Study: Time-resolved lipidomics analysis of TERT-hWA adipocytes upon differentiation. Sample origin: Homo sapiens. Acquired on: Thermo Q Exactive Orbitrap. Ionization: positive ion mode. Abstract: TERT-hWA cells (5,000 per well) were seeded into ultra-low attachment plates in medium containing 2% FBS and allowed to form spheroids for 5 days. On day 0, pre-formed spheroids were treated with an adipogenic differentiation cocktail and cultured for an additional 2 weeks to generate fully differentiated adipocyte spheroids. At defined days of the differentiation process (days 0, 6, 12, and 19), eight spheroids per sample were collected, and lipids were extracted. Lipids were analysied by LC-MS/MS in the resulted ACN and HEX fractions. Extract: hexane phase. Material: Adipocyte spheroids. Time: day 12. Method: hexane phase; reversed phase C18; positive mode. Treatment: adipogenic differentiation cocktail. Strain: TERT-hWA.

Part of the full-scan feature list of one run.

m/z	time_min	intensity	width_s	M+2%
752.791	31.10	4.3e4	21	-
267.121	31.15	1.0e5	596	-
349.237	31.15	6.1e4	93	-
309.131	31.15	4.3e4	27	-
748.855	31.15	4.2e4	13	-
400.828	31.19	9.4e4	636	-
295.212	31.19	6.3e4	628	-
766.582	31.19	4.2e4	21	-
352.983	31.24	7.6e4	245	-
265.142	31.24	7.4e4	582	-
773.275	31.24	5.5e4	35	-
281.211	31.24	5.3e4	66	-
369.189	31.24	4.9e4	16	-
286.202	31.24	4.9e4	125	-
267.158	31.28	1.1e5	622	-
290.160	31.28	5.3e4	80	-
322.186	31.28	4.7e4	19	-
499.906	31.32	6.0e4	66	-
276.217	31.32	5.9e4	141	-
339.142	31.32	5.4e4	284	-
258.170	31.32	5.3e4	77	-
754.338	31.32	4.8e4	21	-
285.131	31.37	9.6e4	590	-
536.804	31.37	7.0e4	237	-
267.232	31.37	6.6e4	522	-
702.537	31.37	5.0e4	37	-
369.888	31.41	1.8e5	652	-
341.158	31.41	7.4e4	541	-
498.401	31.41	5.8e4	245	-
297.279	31.41	4.9e4	50	-
466.876	31.46	1.7e5	433	-
497.398	31.46	7.4e4	303	-
455.314	31.46	6.9e4	266	-
295.152	31.46	6.8e4	522	-
429.319	31.46	5.5e4	32	-
304.300	31.46	5.3e4	93	-
437.876	31.50	1.8e5	293	-
381.341	31.50	6.4e4	170	-
464.293	31.50	5.7e4	48	-
421.889	31.50	4.9e4	16	-
390.856	31.50	3.9e4	24	-
751.563	31.55	5.3e4	75	-
416.374	31.55	5.3e4	53	-
374.327	31.55	4.7e4	42	-
500.244	31.55	4.5e4	24	-
311.295	31.55	4.5e4	34	-
700.256	31.59	1.1e5	716	-
468.816	31.59	9.0e4	636	-
362.216	31.59	4.4e4	21	-
410.940	31.63	5.4e4	16	-
257.175	31.63	5.1e4	85	-
300.217	31.63	5.0e4	48	-
432.282	31.63	4.9e4	21	-
295.190	31.63	4.4e4	13	-
269.136	31.68	1.3e5	606	-
283.152	31.68	9.3e4	598	-
463.131	31.68	4.9e4	29	-
538.145	31.68	4.8e4	43	-
301.901	31.72	1.2e5	649	-
615.488	31.72	6.9e4	473	-
255.121	31.72	6.5e4	495	-
298.246	31.72	5.9e4	146	-
832.241	31.72	4.9e4	32	-
342.869	31.77	2.1e5	657	-
371.885	31.77	5.8e4	224	-
604.791	31.77	5.8e4	109	-
594.603	31.77	5.0e4	45	-
260.150	31.77	4.7e4	64	-
384.208	31.81	1.0e5	649	-
309.131	31.81	4.7e4	24	-
585.376	31.85	5.6e4	112	-
485.360	31.85	5.0e4	48	-
495.835	31.90	7.5e4	631	-
336.568	31.90	5.9e4	34	-
295.116	31.90	5.2e4	75	-
701.256	31.90	5.0e4	43	-
267.172	31.94	3.1e5	721	-
497.425	31.94	7.0e4	740	-
738.826	31.94	5.3e4	75	-
571.435	31.94	4.9e4	37	-
394.302	31.99	7.0e4	194	-
437.347	31.99	5.9e4	37	-
281.174	32.03	1.5e5	652	-
686.440	32.03	1.0e5	224	-
308.941	32.03	9.6e4	229	-
332.006	32.03	7.5e4	560	-
278.132	32.03	6.1e4	146	-
493.895	32.03	5.7e4	176	-
488.395	32.03	4.5e4	19	-
309.204	32.08	2.9e5	606	-
293.173	32.08	1.0e5	641	-
453.399	32.08	8.9e4	665	-
670.838	32.08	7.2e4	176	-
335.256	32.08	6.0e4	240	-
368.265	32.08	5.2e4	67	-
279.194	32.08	4.5e4	59	-
274.882	32.12	1.3e5	644	-
286.908	32.12	1.0e5	261	-
513.420	32.12	7.7e4	681	-
429.262	32.12	7.6e4	309	-
606.788	32.12	5.3e4	64	-
334.186	32.12	5.1e4	32	-
454.294	32.12	5.0e4	27	-
777.814	32.12	4.8e4	40	-
284.910	32.17	2.9e5	269	-
349.060	32.17	1.1e5	237	-
260.150	32.17	6.0e4	32	-
289.178	32.17	5.8e4	303	-
384.347	32.17	5.1e4	77	-
310.200	32.17	4.9e4	27	-
335.175	32.21	1.0e5	226	-
276.879	32.21	9.0e4	636	-
369.189	32.21	5.2e4	27	-
553.199	32.21	5.0e4	16	-
272.222	32.21	4.8e4	61	-
293.136	32.21	4.5e4	53	-
493.445	32.21	4.5e4	29	-
601.473	32.21	4.1e4	16	-
350.988	32.26	1.6e5	279	-
625.238	32.26	1.5e5	729	-
415.273	32.26	1.2e5	199	-
400.298	32.26	8.8e4	609	-
385.154	32.26	7.4e4	186	-
568.326	32.26	5.9e4	90	-
276.217	32.26	5.2e4	24	-
480.841	32.30	1.4e5	221	-
469.330	32.30	1.4e5	256	-
251.127	32.30	1.1e5	671	-
251.163	32.30	1.1e5	655	-
481.285	32.30	9.2e4	237	-
430.244	32.30	8.5e4	237	-
563.822	32.30	7.6e4	197	-
283.176	32.30	5.8e4	327	-
305.172	32.30	5.7e4	69	-
307.225	32.30	4.5e4	29	-
371.102	32.30	4.2e4	11	-
441.298	32.35	2.9e5	271	-
410.857	32.35	2.8e5	285	-
336.129	32.35	1.9e5	245	-
685.437	32.35	1.8e5	234	-
534.863	32.35	1.3e5	287	-
439.872	32.35	6.7e4	189	-
352.234	32.35	6.2e4	232	-
385.184	32.35	5.4e4	21	-
546.832	32.39	1.7e5	216	-
567.322	32.39	1.4e5	237	-
602.851	32.39	9.5e4	234	-
313.162	32.39	9.3e4	652	-
616.816	32.39	8.9e4	199	-
331.223	32.39	8.5e4	668	-
391.108	32.39	7.7e4	274	-
538.801	32.39	7.3e4	232	-
339.142	32.39	5.7e4	29	-
284.222	32.39	5.1e4	43	-
554.463	32.43	2.9e5	258	-
412.854	32.43	1.8e5	274	-
505.864	32.43	1.4e5	237	-
284.994	32.43	1.3e5	285	-
425.907	32.43	6.7e4	417	-
631.810	32.43	5.6e4	101	-
369.298	32.43	4.7e4	37	-
398.888	32.48	1.8e5	425	-
587.549	32.48	1.2e5	197	-
573.851	32.48	1.1e5	189	-
462.147	32.48	7.0e4	48	-
272.942	32.52	3.8e5	452	-
393.298	32.52	2.6e5	192	-
570.437	32.52	1.7e5	194	-
614.820	32.52	1.6e5	176	-
682.807	32.52	1.1e5	152	-
641.839	32.52	9.6e4	141	-
709.826	32.52	7.5e4	152	-
684.804	32.52	7.2e4	117	-
362.759	32.52	6.7e4	165	-
325.199	32.52	6.0e4	388	-
309.168	32.52	5.2e4	189	-
408.917	32.57	3.9e5	194	-
447.905	32.57	3.7e5	96	-
476.905	32.57	3.4e5	139	-
379.917	32.57	3.2e5	146	-
429.241	32.57	2.7e5	194	-
354.895	32.57	2.5e5	197	-
365.106	32.57	2.5e5	13	-
311.929	32.57	2.4e5	207	-
348.991	32.57	1.9e5	290	-
277.911	32.57	1.4e5	21	-
261.110	32.57	1.3e5	655	-
559.518	32.57	1.3e5	154	-
304.300	32.57	8.3e4	35	-
608.386	32.57	8.0e4	13	-
332.331	32.57	6.8e4	29	-
432.281	32.57	5.6e4	37	-
258.170	32.57	5.2e4	51	-
760.823	32.61	4.1e5	11	-
299.111	32.61	3.5e5	266	-
765.838	32.61	3.1e5	11	-
828.810	32.61	3.1e5	11	-
515.893	32.61	3.1e5	53	-
422.882	32.61	3.0e5	144	-
731.844	32.61	3.0e5	8	-
